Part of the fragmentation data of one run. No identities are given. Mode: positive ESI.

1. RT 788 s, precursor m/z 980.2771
> x=147.066 y=31
> x=207.032 y=29
> x=221.084 y=92
> x=281.052 y=247
> x=295.103 y=21
> x=341.018 y=113
> x=355.068 y=236
> x=415.038 y=46
> x=429.088 y=280
> x=503.109 y=181
> x=645.608 y=37
> x=645.645 y=33
> x=963.249 y=19
> x=980.277 y=999

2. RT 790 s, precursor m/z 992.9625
> x=381.383 y=56
> x=645.629 y=520
> x=647.640 y=70
> x=663.629 y=84
> x=929.894 y=144
> x=947.907 y=999
> x=992.956 y=36

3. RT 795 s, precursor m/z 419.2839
> x=46.068 y=337
> x=71.088 y=233
> x=85.103 y=189
> x=111.043 y=197
> x=129.054 y=233
> x=130.057 y=146
> x=149.023 y=999
> x=183.100 y=157
> x=201.112 y=367
> x=202.116 y=303
> x=318.279 y=235
> x=401.340 y=144
> x=402.216 y=492
> x=402.233 y=224

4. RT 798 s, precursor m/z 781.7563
> x=100.112 y=55
> x=382.386 y=66
> x=382.396 y=82
> x=645.612 y=107
> x=645.638 y=150
> x=646.637 y=408
> x=646.673 y=86
> x=663.567 y=65
> x=664.650 y=229
> x=681.650 y=66
> x=682.648 y=384
> x=682.678 y=55
> x=682.700 y=66
> x=723.597 y=999

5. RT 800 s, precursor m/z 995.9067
> x=384.327 y=165
> x=401.355 y=176
> x=414.372 y=201
> x=431.398 y=113
> x=665.581 y=31
> x=667.607 y=21
> x=695.642 y=999
> x=696.641 y=38
> x=977.889 y=201
> x=995.901 y=678

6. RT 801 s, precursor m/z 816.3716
> x=114.133 y=20
> x=133.063 y=28
> x=145.065 y=35
> x=147.079 y=29
> x=159.081 y=44
> x=163.075 y=92
> x=269.115 y=26
> x=401.354 y=19
> x=469.199 y=28
> x=665.589 y=41
> x=681.650 y=29
> x=683.614 y=75
> x=758.365 y=26
> x=816.372 y=999

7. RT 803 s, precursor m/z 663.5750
> x=100.113 y=62
> x=190.109 y=39
> x=364.353 y=141
> x=381.378 y=362
> x=495.256 y=32
> x=495.279 y=42
> x=495.291 y=32
> x=551.300 y=33
> x=551.322 y=89
> x=607.373 y=47
> x=607.412 y=88
> x=645.629 y=999
> x=646.635 y=36
> x=663.572 y=697

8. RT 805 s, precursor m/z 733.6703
> x=385.325 y=162
> x=387.334 y=65
> x=401.358 y=99
> x=402.349 y=240
> x=604.510 y=81
> x=666.607 y=999
> x=670.603 y=213
> x=670.626 y=320
> x=684.586 y=65
> x=702.571 y=66
> x=702.590 y=66
> x=702.628 y=502
> x=717.339 y=298
> x=733.680 y=357

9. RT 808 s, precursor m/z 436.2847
> x=46.068 y=205
> x=87.046 y=748
> x=107.049 y=247
> x=119.050 y=247
> x=133.064 y=450
> x=145.062 y=258
> x=149.023 y=568
> x=163.074 y=386
> x=239.110 y=195
> x=269.123 y=372
> x=350.255 y=283
> x=391.335 y=224
> x=401.178 y=227
> x=436.285 y=999

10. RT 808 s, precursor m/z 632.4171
> x=60.082 y=61
> x=80.054 y=82
> x=209.115 y=56
> x=232.157 y=40
> x=250.249 y=41
> x=381.290 y=140
> x=632.414 y=999

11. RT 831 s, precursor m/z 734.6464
> x=384.328 y=420
> x=386.342 y=241
> x=401.358 y=399
> x=402.372 y=353
> x=417.347 y=250
> x=663.589 y=473
> x=666.599 y=277
> x=667.609 y=890
> x=681.591 y=999
> x=685.606 y=321
> x=699.592 y=405
> x=703.640 y=690
> x=717.339 y=410
> x=717.607 y=861

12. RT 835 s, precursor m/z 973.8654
> x=395.185 y=17
> x=413.190 y=34
> x=973.856 y=999

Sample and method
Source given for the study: unidentified soil organisms
Acquired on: TripleTOF 5600
Study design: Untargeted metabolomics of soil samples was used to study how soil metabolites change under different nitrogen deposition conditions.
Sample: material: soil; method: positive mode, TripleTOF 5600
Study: Nitrogen deposition soil samples
Accession: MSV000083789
